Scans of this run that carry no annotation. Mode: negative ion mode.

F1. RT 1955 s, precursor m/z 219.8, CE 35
201.8	100
201.1	72
204.9	19
126.9	11
189.4	8
92.8	6
219.7	6
175.0	5
177.2	5
145.7	3
176.1	2

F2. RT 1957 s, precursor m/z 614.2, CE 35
605.9	100
607.7	71
595.8	62
528.5	58
587.6	52
578.5	43
567.8	39
569.4	36
306.1	28
524.3	11

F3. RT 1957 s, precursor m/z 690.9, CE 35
681.9	100
644.9	98
540.0	39
609.5	35
672.3	28
668.9	19
564.4	15
667.5	15
546.2	12

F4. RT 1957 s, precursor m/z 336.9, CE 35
190.9	100
290.7	63
206.9	26
309.4	26
293.0	19
291.4	17
319.1	17
314.9	16
262.8	15
265.4	14
223.1	10
249.0	9
292.1	9
147.0	8
305.0	6
208.6	4
318.0	3
277.4	2

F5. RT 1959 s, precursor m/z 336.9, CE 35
190.9	100
292.8	79
146.9	15
291.1	9
263.0	8
319.0	3
290.1	2

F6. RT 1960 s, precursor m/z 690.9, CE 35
644.7	100
668.7	61
274.4	59
645.7	48
681.8	37
555.1	34
376.3	29
672.9	27
647.8	25
457.3	22
659.3	20
586.0	19
625.9	12
600.5	11
586.9	11
603.1	10

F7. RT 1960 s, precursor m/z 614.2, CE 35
468.1	100
567.8	94
587.3	69
523.9	47
424.1	30
595.9	28
485.2	23
606.2	20
570.9	19
480.0	19
193.8	18
570.1	18
296.1	15
525.9	14
576.8	14
597.6	13
590.9	13
552.4	12
340.3	10
540.4	9

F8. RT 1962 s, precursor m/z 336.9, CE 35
190.9	100
292.8	65
146.9	10
291.0	9
262.8	4
319.1	4

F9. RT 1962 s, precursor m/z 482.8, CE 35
336.9	100
436.9	6
438.3	4
435.9	4
408.7	3
393.0	3
262.7	3
190.6	3
226.8	3
439.0	3
464.9	3
460.1	2
445.9	2

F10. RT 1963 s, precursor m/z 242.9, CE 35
197.0	100
225.1	6
174.9	3

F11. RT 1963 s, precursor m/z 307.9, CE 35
263.9	100
261.0	17
263.3	15
262.0	9
272.1	5
289.9	4
215.8	3
289.0	3
245.7	3
271.4	2

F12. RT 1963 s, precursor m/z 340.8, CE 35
296.9	100
294.8	86
322.9	33
312.9	13
340.7	10
184.1	5
250.7	5
276.6	3
266.8	3
212.4	3
270.0	2
305.1	2
269.0	2

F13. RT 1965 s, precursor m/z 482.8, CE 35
336.9	100
460.4	9
395.1	5
191.0	3
438.8	3
464.5	3
437.0	3
446.0	3
333.3	2

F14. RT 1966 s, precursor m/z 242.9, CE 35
196.8	100
199.1	5
224.9	4
214.2	3

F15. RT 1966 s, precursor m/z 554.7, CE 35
480.7	100
408.9	54
498.6	14
508.9	12
364.6	9
437.1	8
510.1	5
510.7	5
511.6	5
536.3	4
508.1	4
497.3	3
533.3	3
469.4	2

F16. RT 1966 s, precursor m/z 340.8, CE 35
297.0	100
294.8	57
322.8	25
313.2	6
251.1	5
323.6	5
341.2	5
304.1	4
171.0	2
255.0	2

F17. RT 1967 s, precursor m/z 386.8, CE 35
340.9	100
368.7	14
369.4	10
250.4	3

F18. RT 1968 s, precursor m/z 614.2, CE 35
551.5	100
578.4	59
570.1	49
595.9	35
568.0	32
539.6	23
522.6	22
606.0	20
542.5	20
553.8	15
525.7	10

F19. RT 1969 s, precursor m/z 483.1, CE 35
336.8	100
460.5	75
473.4	67
474.5	45
465.3	43
339.3	31
227.1	27
439.2	23
415.1	23
448.0	23
437.2	17
466.9	14
423.6	14
332.9	12
483.0	11
383.7	10
409.7	8

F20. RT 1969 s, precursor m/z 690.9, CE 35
662.3	100
673.1	88
667.5	88
691.1	46
557.9	44
626.9	29
638.2	27
686.9	13
676.2	11
665.6	9
485.2	7
651.0	4

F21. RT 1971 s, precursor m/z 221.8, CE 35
203.7	100
222.0	36
178.1	16
205.3	5
186.0	3
94.9	2

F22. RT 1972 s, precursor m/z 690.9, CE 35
586.5	100
640.7	47
644.2	33
628.9	31
667.7	24
690.7	16
623.0	13
653.4	10
634.6	9
646.9	9
603.0	7
673.0	6

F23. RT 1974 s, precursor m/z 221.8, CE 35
203.9	100
178.0	24
176.1	19
221.9	11
203.3	9
174.9	7
204.9	6
176.9	5
185.9	2

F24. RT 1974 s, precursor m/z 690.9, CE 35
672.7	100
601.0	73
635.7	47
644.7	28
405.9	24
681.8	20
617.0	17
431.0	16
645.7	14
622.9	12

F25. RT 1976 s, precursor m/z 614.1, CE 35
591.8	100
596.3	80
614.4	59
534.9	47
580.3	44
585.4	43
518.0	38
570.7	31
605.8	30
522.1	25
567.8	21
568.9	20
577.6	12
525.8	12
527.3	11
595.1	11

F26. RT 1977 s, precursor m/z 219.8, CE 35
201.8	100
201.0	43
204.7	15
175.8	5
184.0	4
219.7	4
202.9	4
181.9	4
128.1	3
83.9	3
173.3	2

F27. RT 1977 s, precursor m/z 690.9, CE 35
672.7	100
676.1	48
645.0	40
667.4	40
632.9	37
673.5	34
616.7	29
627.2	21
668.0	21
681.4	14
650.9	9

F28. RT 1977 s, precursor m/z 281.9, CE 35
235.9	100
246.0	20
263.9	19
238.0	15
214.1	5
237.1	5
241.3	3
150.8	3
254.2	2

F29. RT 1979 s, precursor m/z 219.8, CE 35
201.9	100
201.0	59
145.8	12
205.0	9
219.9	9
127.2	5
175.9	4

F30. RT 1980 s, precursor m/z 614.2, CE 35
568.0	100
596.2	42
567.1	39
357.1	31
488.3	28
586.9	27
486.4	27
569.1	17
467.1	14
583.0	12
533.9	8
551.8	7
590.7	6
517.9	6

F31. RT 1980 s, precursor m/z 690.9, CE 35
672.9	100
645.1	47
615.9	20
627.7	5
521.5	5

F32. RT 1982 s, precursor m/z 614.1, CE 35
525.3	100
567.8	100
591.3	60
596.9	45
571.0	39
596.1	34
535.0	33
458.2	27
568.8	26
545.9	19
453.6	18
588.1	12
518.0	9

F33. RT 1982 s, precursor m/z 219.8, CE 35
201.7	100
204.9	9
145.1	5
219.8	4
128.1	2
183.8	2
175.0	2

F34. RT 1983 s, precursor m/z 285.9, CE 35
239.9	100
250.1	11
229.0	10
242.0	9
267.2	7
170.9	3
268.1	3
180.2	2

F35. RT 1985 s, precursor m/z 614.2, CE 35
519.5	100
546.3	90
547.0	64
569.2	44
594.4	43
466.9	38
581.9	36
596.0	27
541.0	26
523.7	24
596.9	23
568.4	11
570.9	7

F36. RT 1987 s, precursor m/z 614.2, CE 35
605.8	100
567.7	58
595.9	40
577.8	28
525.8	25
570.7	22
592.0	19
372.5	14
603.4	12
545.7	12
556.9	8
613.8	5

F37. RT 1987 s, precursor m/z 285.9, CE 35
239.8	100
242.1	10
268.2	9
257.3	6
248.0	6
258.0	4
213.9	4

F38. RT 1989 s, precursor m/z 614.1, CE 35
596.4	100
567.9	84
541.8	50
539.9	39
606.1	38
569.8	34
605.3	32
508.1	32
581.5	25
586.7	21
570.5	11
402.3	9

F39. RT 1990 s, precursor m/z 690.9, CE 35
649.3	100
397.2	86
690.8	84
677.9	77
653.1	61
502.3	49
622.9	48
454.3	48
631.2	40
644.8	40
609.5	40
584.9	38
629.5	34
672.9	32
646.5	28

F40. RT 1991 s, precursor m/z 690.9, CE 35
644.8	100
369.1	21
672.2	19
673.0	12
646.7	12
659.5	11
639.9	11
616.5	10
591.1	10
663.0	9
465.3	8
690.6	8
464.0	4
673.7	4

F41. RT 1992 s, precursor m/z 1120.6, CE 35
1038.9	100

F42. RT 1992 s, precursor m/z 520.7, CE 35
483.5	100
474.9	98
476.6	85
253.2	50
430.9	43
433.1	42
489.8	40
502.6	37
489.2	31
477.2	26
462.9	24
486.8	21
295.7	18
319.2	16
429.9	16
340.7	15
503.2	15
452.8	12
492.6	10
435.7	9

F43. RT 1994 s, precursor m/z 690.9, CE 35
672.8	100
618.6	95
582.6	80
645.0	44
549.9	22
681.3	20

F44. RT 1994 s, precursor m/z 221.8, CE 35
203.9	100
178.0	22
185.8	21
221.8	20
175.9	13
207.1	10
123.8	6
185.1	4
107.9	3
184.2	3
125.8	2
176.9	2

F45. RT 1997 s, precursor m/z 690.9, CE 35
672.4	100
547.6	89
668.0	88
628.9	68
681.3	61
619.5	45
656.9	41
673.3	33
602.7	19
652.7	19
645.7	17
497.3	16
644.4	15
504.8	13
530.3	12
659.7	8

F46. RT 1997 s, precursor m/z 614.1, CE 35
485.6	100
605.5	76
585.9	75
498.0	57
577.4	49
568.0	45
595.6	43
524.9	37
571.9	34
606.9	33
489.2	29
569.8	12
565.9	11

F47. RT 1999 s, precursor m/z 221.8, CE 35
203.8	100
205.8	8
178.0	7
176.1	6
221.8	4
195.1	3
159.8	2
179.0	2

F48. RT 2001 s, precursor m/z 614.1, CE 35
614.5	100
595.7	76
596.8	68
592.4	65
568.3	56
577.8	39
613.8	25
569.7	15
570.9	14
534.4	13
579.2	5

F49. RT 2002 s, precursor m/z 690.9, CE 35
644.7	100
654.9	29
515.4	24
691.1	22
672.7	18
662.5	14
635.2	13
647.2	9
646.2	9

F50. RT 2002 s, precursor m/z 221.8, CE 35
203.9	100
178.0	39
203.3	34
206.7	31
175.1	12
176.1	9
185.9	5
205.1	4
132.0	4
162.9	3
222.0	2

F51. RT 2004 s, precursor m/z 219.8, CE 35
201.7	100
202.4	11
204.2	9
219.8	8
176.0	5
127.0	3
174.0	3
132.9	2
123.8	2

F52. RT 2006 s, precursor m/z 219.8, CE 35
201.3	100
202.1	73
204.8	17
175.2	8
219.9	7
76.8	7
175.9	6

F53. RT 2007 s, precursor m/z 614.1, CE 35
613.9	100
605.4	79
596.6	77
569.5	75
543.3	74
424.3	69
590.4	60
570.9	36
554.0	36
517.9	30
511.8	25
567.7	23
558.7	23
565.7	19
579.0	17
595.7	17
471.8	16
568.8	13

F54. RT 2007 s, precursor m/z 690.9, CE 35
690.9	100
631.2	47
682.9	47
310.6	30
602.4	27
673.7	25
612.5	20
677.9	11
595.2	10
539.0	9
644.8	7

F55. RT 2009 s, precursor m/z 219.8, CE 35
201.7	100
219.8	9
83.0	4
175.1	4

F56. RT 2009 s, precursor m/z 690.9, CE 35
673.0	100
644.9	77
670.7	33
667.7	24
633.0	21
576.8	13
622.8	9

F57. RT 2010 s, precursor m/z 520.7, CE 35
407.1	100
503.1	66
476.6	60
475.1	46
496.9	37
485.1	18
216.8	12
283.5	4

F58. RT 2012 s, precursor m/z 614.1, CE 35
578.1	100
604.9	74
603.6	67
606.0	60
612.0	59
551.6	55
596.9	51
577.1	36
613.9	28
595.6	22
369.0	20
567.1	13
559.8	12
479.0	10

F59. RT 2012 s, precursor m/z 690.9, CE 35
622.8	100
672.9	63
497.6	38
670.0	30
645.2	27
667.3	23
595.3	19
681.8	16
647.6	10
649.8	7

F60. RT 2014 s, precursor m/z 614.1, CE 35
595.6	100
577.7	82
430.3	79
597.0	67
568.1	58
572.2	50
553.1	24
527.1	22
530.0	18
440.4	18
581.9	12

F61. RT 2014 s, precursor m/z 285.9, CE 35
239.9	100
241.9	19
267.8	10
257.9	8
267.1	6
248.0	4
197.9	4
270.2	3
214.3	3
141.8	3
183.2	2
250.3	2
224.0	2

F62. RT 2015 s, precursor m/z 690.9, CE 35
644.9	100
673.0	48
448.0	45
690.9	31
585.6	30
303.4	30
582.5	27
312.1	25
655.2	24
465.4	22
658.8	16
529.4	15
594.9	14
669.0	14
652.4	9
629.2	7
599.7	6

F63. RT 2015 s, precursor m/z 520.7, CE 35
502.8	100
520.8	37
475.2	29
432.1	24
484.9	14
472.5	13
501.3	13
462.7	10
375.2	9
453.2	5

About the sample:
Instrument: LTQ-FT (Thermo Fisher Scientific)
This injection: blank or medium control
Title: LC-MS analysis of parsley
